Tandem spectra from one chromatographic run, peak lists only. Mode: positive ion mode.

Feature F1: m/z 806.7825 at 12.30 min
266.080:84 284.086:48 384.156:821 385.141:187 402.161:47 545.213:380 546.240:86 645.273:999 646.222:290 647.281:48

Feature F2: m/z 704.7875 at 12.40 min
232.098:105 350.213:36 364.200:999 365.188:258 366.255:42 382.222:50 477.239:329 478.234:79 591.293:939 592.291:219

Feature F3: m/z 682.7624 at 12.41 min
210.134:999 211.200:75 228.127:457 342.152:74 455.279:141 456.271:75 569.259:247 570.271:119 654.346:136 655.369:53

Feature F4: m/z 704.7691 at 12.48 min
232.122:148 250.080:31 364.167:999 365.198:195 382.203:98 477.222:273 478.302:63 591.278:786 592.237:175 593.291:55

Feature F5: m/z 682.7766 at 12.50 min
200.121:52 210.118:999 211.134:79 228.119:483 229.137:53 455.269:240 456.395:43 569.329:395 570.328:141 654.387:195

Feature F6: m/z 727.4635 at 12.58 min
210.122:105 228.145:78 435.324:261 436.300:87 453.283:147 454.290:67 455.264:43 682.377:999 683.342:225 707.277:70

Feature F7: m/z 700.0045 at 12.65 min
682.398:999 683.321:425

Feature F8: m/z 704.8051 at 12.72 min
232.093:124 250.091:38 364.195:999 365.192:215 382.146:65 477.287:266 478.242:74 591.301:867 592.276:213 593.265:38

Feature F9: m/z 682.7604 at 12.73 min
210.126:999 211.104:140 228.126:545 229.125:92 342.184:56 455.261:194 456.228:55 569.331:340 570.302:94 654.333:147

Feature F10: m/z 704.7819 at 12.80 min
232.096:119 250.107:38 364.183:999 365.175:197 382.218:76 477.275:285 478.242:63 591.284:977 592.303:215 593.295:50

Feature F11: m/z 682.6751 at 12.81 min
210.129:999 211.091:123 228.110:445 229.097:63 455.203:249 473.165:33 569.324:337 570.254:98 654.347:125 655.384:39

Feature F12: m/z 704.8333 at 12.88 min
232.123:173 364.179:999 365.155:229 366.179:40 382.204:74 477.243:276 478.265:65 591.279:879 592.287:222 593.302:42

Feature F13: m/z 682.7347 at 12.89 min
200.099:72 210.119:999 211.178:88 228.126:705 229.161:81 455.246:299 569.272:333 570.238:97 654.403:175 655.335:82

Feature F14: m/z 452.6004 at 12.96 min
172.217:60 309.142:127 310.375:107 312.374:999 313.328:170 325.148:81 410.233:60 411.206:190 413.225:81 435.317:102

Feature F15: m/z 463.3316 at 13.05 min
288.064:23 355.211:999 356.182:166 434.233:23 444.221:210 445.221:85

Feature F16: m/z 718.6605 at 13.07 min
232.117:149 364.215:999 365.197:193 378.230:487 379.215:110 477.265:142 491.269:269 591.305:542 605.312:794 606.300:238

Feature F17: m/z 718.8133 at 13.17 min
364.194:999 365.168:170 378.208:512 379.204:100 382.189:119 477.213:89 491.280:255 591.280:395 605.285:754 606.286:187

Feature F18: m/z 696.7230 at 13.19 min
210.065:646 224.173:999 225.167:177 228.102:653 242.147:341 455.256:214 469.307:184 569.301:279 583.296:274 668.444:264

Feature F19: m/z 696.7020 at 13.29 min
210.137:983 224.163:999 228.122:693 242.138:361 455.308:150 469.270:233 569.331:243 583.281:360 668.399:289 691.367:218

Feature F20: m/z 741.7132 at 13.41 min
210.152:60 224.138:128 228.074:43 355.193:44 461.272:33 463.274:472 601.457:33 696.384:999 697.388:275 703.331:34

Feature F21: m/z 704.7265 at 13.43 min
232.116:135 364.191:999 365.198:211 382.157:49 477.277:300 478.313:63 591.313:906 592.248:230 669.428:132 670.458:60

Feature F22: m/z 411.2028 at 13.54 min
213.146:227 267.196:381 269.126:213 285.173:506 287.226:469 315.163:272 341.228:328 391.271:510 393.303:999 394.292:227

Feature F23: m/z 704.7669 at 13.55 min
232.078:107 364.182:999 365.220:192 433.280:71 477.273:303 478.311:66 591.287:921 592.297:218 593.272:58 669.311:52

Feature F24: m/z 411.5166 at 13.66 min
161.066:221 173.068:271 191.119:256 231.175:185 269.174:562 285.159:999 287.149:462 341.216:248 353.248:344 393.316:749

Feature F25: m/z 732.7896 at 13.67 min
246.138:135 364.209:491 378.227:999 379.216:188 396.242:93 491.252:220 505.294:119 605.307:831 606.306:266 619.320:421

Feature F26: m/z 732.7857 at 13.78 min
246.127:242 364.202:547 365.150:105 378.223:999 379.190:226 491.272:319 505.289:187 605.306:967 606.311:282 619.320:493

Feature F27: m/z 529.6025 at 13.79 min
329.115:331 345.334:294 360.196:999 366.272:580 376.431:392 377.291:772 453.346:299 456.241:377 486.585:347 511.371:379

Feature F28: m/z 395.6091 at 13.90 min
251.152:271 269.155:450 293.179:386 294.204:144 307.154:145 311.179:971 312.217:216 325.245:176 377.264:999 378.302:287

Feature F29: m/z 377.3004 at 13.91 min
157.100:557 159.110:999 171.132:514 197.073:472 209.107:252 249.149:534 251.171:679 253.096:264 293.168:751 307.206:195

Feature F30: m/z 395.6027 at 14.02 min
241.116:135 251.147:338 269.196:362 271.216:134 293.206:388 307.192:195 311.186:939 325.220:151 377.265:999 378.311:184

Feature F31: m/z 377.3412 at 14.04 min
157.096:516 159.109:563 197.102:231 209.135:246 249.132:661 251.154:999 252.120:221 253.133:237 291.202:265 293.142:573

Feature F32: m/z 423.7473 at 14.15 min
269.208:144 297.185:758 298.201:188 309.283:508 310.261:100 311.224:728 312.234:152 325.237:230 405.320:999 406.345:291

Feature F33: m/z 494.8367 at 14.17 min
255.195:202 270.314:999 353.172:236 354.227:131 453.261:115 463.219:103 475.326:175 476.296:262 477.217:188 478.366:151

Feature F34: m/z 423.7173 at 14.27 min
297.187:999 298.277:296 309.250:610 311.241:676 325.256:546 382.209:285 401.720:219 405.377:916 406.279:672 407.323:266

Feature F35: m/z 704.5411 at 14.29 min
364.201:718 365.180:127 477.301:195 591.289:590 592.313:148 643.312:190 660.368:238 670.433:93 671.263:119 688.346:999

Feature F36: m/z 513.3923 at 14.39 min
349.967:167 376.019:336 378.222:229 388.015:300 388.985:180 390.023:164 439.336:486 479.322:542 494.229:228 511.258:999

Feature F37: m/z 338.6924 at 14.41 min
109.111:82 135.150:104 149.105:118 163.101:59 191.186:62 247.247:82 303.302:956 304.290:175 321.253:999 322.298:227

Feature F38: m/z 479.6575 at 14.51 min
139.034:34 197.075:999 198.099:143 338.093:36 354.035:115 391.742:32 421.317:48 460.228:32 461.242:47 463.404:38

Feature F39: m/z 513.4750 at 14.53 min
327.206:166 350.041:231 376.008:263 378.064:203 388.023:344 389.004:161 390.076:321 479.356:289 496.268:126 511.182:999

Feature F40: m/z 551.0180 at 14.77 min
283.142:86 297.250:85 298.339:940 299.333:194 343.204:68 393.203:98 461.300:68 491.339:167 533.252:190 535.380:999

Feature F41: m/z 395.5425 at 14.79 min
211.102:119 251.160:230 269.193:259 293.160:282 307.176:280 311.215:706 325.200:189 376.272:138 377.292:999 378.260:165

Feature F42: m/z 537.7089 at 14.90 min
197.074:150 198.036:32 213.039:131 214.034:30 255.137:999 256.156:132 257.125:29 327.084:33 479.349:36

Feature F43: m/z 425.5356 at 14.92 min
147.065:168 219.120:152 241.250:194 244.165:348 267.123:153 311.302:251 406.228:176 407.305:999 408.332:302 409.280:352

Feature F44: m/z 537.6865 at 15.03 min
197.072:155 213.082:96 255.123:999 256.108:125 257.073:32 355.130:32 478.513:43 479.331:63 497.164:52 520.358:34

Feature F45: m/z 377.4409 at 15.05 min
152.119:192 157.083:640 159.093:919 171.085:999 180.098:725 197.118:322 211.127:190 251.138:239 253.152:322 293.223:205

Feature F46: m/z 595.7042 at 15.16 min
213.101:25 255.122:290 256.154:60 271.120:137 313.159:999 314.146:143

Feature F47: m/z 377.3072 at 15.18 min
110.118:223 183.110:153 223.153:140 249.169:221 251.181:751 252.186:171 253.166:257 293.190:999 297.221:143 307.211:197

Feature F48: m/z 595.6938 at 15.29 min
213.130:27 255.115:240 256.050:26 271.108:145 272.041:23 313.159:999 314.181:149 577.264:23

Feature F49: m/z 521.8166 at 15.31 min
239.101:735 240.138:53 379.301:53 461.355:999 462.393:343 463.378:109 473.178:54 477.228:66 505.357:92 512.216:77

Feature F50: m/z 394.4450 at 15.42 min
134.102:776 199.088:117 211.103:113 267.098:197 268.140:999 269.134:354 322.281:255 323.207:307 335.225:149 375.307:109

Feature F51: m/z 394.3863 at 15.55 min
134.113:552 213.208:128 267.144:195 268.145:999 269.142:337 293.161:159 311.174:250 322.229:226 323.248:240 377.281:235

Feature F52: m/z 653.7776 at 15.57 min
271.151:75 313.160:442 314.211:66 329.171:270 330.162:56 331.201:22 371.176:999 372.200:210 373.206:53

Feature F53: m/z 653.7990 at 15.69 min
271.136:73 313.180:357 314.124:23 317.178:75 329.148:200 330.150:38 371.210:999 372.193:187 373.158:59

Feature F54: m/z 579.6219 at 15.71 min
297.115:435 298.182:101 461.431:78 519.363:999 520.390:348 521.321:123 533.251:88 542.280:80 560.290:113 561.390:99

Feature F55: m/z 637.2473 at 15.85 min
295.187:98 297.156:105 355.171:454 356.192:71 519.383:203 520.400:64 577.436:999 578.401:305 579.401:74 599.409:55

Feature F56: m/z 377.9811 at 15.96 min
157.138:842 159.137:978 171.120:877 197.081:473 251.159:910 253.103:836 283.200:343 293.174:999 295.197:340 307.183:324

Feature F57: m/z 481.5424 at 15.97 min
325.169:204 326.234:36 355.182:999 356.199:209 357.269:32 453.285:68

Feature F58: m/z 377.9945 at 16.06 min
157.084:443 159.092:555 171.098:947 183.126:237 197.095:345 209.097:231 251.116:377 253.165:653 293.177:999 294.175:258

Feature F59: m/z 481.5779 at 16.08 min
265.148:45 283.131:133 325.160:126 326.165:29 355.196:999 356.187:190 436.172:23 453.273:103 463.272:60 465.169:64

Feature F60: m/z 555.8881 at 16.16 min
237.101:27 459.332:50 461.356:229 462.305:39 519.390:999 520.377:329 521.422:38 528.302:70 529.299:44

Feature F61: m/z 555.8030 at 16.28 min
273.080:41 323.248:39 459.365:36 461.380:274 462.351:48 511.214:45 519.377:999 520.410:350 521.331:47 528.383:69

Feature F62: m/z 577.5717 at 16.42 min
237.106:138 253.112:198 295.135:593 296.199:105 533.222:72 535.328:999 536.417:296 559.130:51 560.323:52 575.402:73

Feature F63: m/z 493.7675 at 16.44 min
239.128:25 269.124:111 381.220:999 382.241:205 383.280:29

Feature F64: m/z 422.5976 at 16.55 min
134.082:570 135.086:68 148.088:137 296.243:164 322.245:95 336.244:999 337.180:326 338.234:117 350.216:71 351.205:35

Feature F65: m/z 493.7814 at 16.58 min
239.007:142 270.228:177 301.287:179 337.109:207 363.146:290 379.156:151 381.226:999 382.277:454 476.297:159 476.740:160

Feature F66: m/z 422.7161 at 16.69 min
134.108:343 135.100:38 148.105:160 296.253:71 322.232:90 336.249:999 337.268:403 338.247:72 350.266:138 351.274:71

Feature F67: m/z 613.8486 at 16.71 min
295.095:32 305.032:22 331.187:29 519.375:183 520.358:85 557.350:23 569.506:24 577.400:999 578.373:257 579.417:105

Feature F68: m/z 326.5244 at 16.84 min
186.210:999 187.168:102 256.803:21 270.086:20 281.100:31

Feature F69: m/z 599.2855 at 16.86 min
315.133:641 436.289:383 493.177:425 505.391:324 539.397:336 555.202:999 565.419:582 580.328:563 581.218:503 592.585:329

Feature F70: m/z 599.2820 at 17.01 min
343.303:285 415.225:557 501.316:267 505.959:274 539.380:329 540.330:323 555.244:820 565.373:999 579.220:405 581.137:234

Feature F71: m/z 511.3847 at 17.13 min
257.236:395 283.161:790 284.347:406 327.115:999 349.992:680 376.057:589 377.347:278 387.956:642 467.165:343 494.151:334

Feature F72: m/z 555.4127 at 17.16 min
371.231:948 511.145:999 512.210:451 516.457:371 528.271:549 536.362:448 537.016:383 537.391:680 538.403:719 539.287:585

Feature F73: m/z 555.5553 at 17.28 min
327.143:135 371.220:114 377.312:183 511.177:361 520.475:126 536.424:123 537.237:154 537.496:136 538.531:999 539.468:490

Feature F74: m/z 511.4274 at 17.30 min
283.176:323 327.171:250 350.044:181 376.076:320 377.213:121 388.043:210 390.021:192 467.304:151 494.499:999 495.263:235

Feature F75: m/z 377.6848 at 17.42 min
183.105:133 251.171:425 252.158:105 253.141:222 279.169:92 283.222:186 293.191:999 294.178:167 297.218:129 307.205:201

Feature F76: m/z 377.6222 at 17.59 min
159.091:247 183.089:144 197.166:149 237.038:149 251.169:298 253.138:249 283.097:150 293.184:999 294.231:196 297.211:136

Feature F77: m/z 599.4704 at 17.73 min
199.163:552 243.183:560 311.010:488 511.228:460 555.205:999 581.403:582 582.317:434 588.737:465 590.289:435 597.345:819

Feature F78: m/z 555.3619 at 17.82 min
327.081:245 371.136:321 509.484:206 511.135:264 520.412:218 528.350:261 535.271:237 536.501:999 537.472:342 545.310:208

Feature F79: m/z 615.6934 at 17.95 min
335.188:149 487.335:147 489.277:125 505.355:127 523.425:481 541.457:145 596.411:135 597.391:999 598.420:362 601.459:132

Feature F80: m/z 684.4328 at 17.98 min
210.165:131 268.917:97 355.033:192 358.939:80 429.036:999 430.035:250 431.020:101 665.243:133 666.597:105 668.352:84

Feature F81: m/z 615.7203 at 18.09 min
337.374:377 389.325:156 517.443:199 523.459:500 524.586:167 542.390:156 545.397:154 597.415:999 598.448:372 599.424:150

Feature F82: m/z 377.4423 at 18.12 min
159.117:294 171.127:300 183.033:323 195.075:167 197.121:284 249.130:170 251.076:999 253.105:341 293.166:754 357.842:181

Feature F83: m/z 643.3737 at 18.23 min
344.209:742 426.741:795 570.869:741 581.198:796 599.163:999 600.240:718 603.258:777 608.103:804 608.773:628 625.295:988

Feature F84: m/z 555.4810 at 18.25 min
345.236:394 427.303:349 455.222:999 462.116:561 483.350:607 497.813:460 509.119:444 511.211:406 532.323:495 542.369:401

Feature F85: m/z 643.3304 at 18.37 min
544.685:650 550.147:500 557.568:519 584.795:495 598.399:567 599.187:999 602.150:507 625.016:525 626.130:646 626.435:677

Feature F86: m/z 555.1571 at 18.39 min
361.844:481 362.921:899 423.367:274 455.248:999 456.250:344 509.133:301 511.231:450 522.792:385 532.582:369 549.740:326

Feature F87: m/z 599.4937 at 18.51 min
472.912:349 519.482:394 537.222:474 540.016:399 551.996:335 552.586:339 555.232:999 576.652:379 580.095:293 584.960:326

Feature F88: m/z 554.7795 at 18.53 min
361.936:999 362.930:779 455.092:402 455.305:459 498.320:439 524.473:572 533.746:573 536.104:460 552.672:627 552.857:429

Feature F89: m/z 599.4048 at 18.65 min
429.709:635 468.773:640 514.304:844 525.110:847 540.748:794 550.022:542 550.941:541 555.149:999 573.928:750 577.008:630

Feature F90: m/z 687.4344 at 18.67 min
361.827:999 431.017:966 537.160:421 582.255:388 608.856:384 611.675:406 620.960:415 644.378:720 668.327:618 670.818:544

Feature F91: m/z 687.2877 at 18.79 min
361.829:647 537.281:196 597.474:310 612.485:214 612.781:207 613.578:293 643.225:292 656.961:229 668.340:999 669.378:276

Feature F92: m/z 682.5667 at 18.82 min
210.136:134 228.116:113 327.145:40 474.147:42 642.553:50 654.297:52 664.746:56 665.273:999 666.258:239 667.330:57

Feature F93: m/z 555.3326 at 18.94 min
362.931:764 423.992:771 455.239:648 467.160:687 478.052:569 508.851:805 509.333:632 511.207:657 532.708:999 551.431:579

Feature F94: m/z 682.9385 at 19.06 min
210.108:999 228.041:309 229.136:120 427.159:179 455.260:307 456.273:191 457.243:199 569.279:535 665.173:214 666.421:173

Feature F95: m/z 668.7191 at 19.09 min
196.149:117 210.110:999 228.044:285 342.184:112 442.114:129 551.646:125 555.306:367 612.741:143 641.325:155 657.272:199

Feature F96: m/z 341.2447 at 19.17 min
123.079:696 131.053:737 135.178:533 137.084:912 165.178:999 209.104:419 243.023:515 265.191:698 285.275:592 312.147:437

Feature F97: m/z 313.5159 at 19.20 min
109.093:999 111.019:242 123.058:677 124.990:161 131.080:266 139.968:440 172.138:397 182.147:158 240.272:155 257.030:280

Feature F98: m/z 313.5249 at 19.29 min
122.958:546 123.155:418 139.173:224 156.115:306 221.240:336 239.117:270 257.276:999 257.745:238 281.241:294 292.805:386

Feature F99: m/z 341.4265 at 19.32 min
109.097:290 121.103:271 122.928:999 188.053:269 295.772:317 313.116:716 320.178:733 323.147:201 323.748:625 331.710:298

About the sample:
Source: Fungi
Mass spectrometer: amaZon X
Preparation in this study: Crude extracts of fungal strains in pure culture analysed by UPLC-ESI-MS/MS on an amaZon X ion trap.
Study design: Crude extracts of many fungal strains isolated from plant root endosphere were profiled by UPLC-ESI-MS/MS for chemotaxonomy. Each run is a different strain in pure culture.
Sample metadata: setting: root endosphere isolate; method: UPLC-ESI-MS/MS, amaZon X; material: crude extract of pure fungal culture
Title: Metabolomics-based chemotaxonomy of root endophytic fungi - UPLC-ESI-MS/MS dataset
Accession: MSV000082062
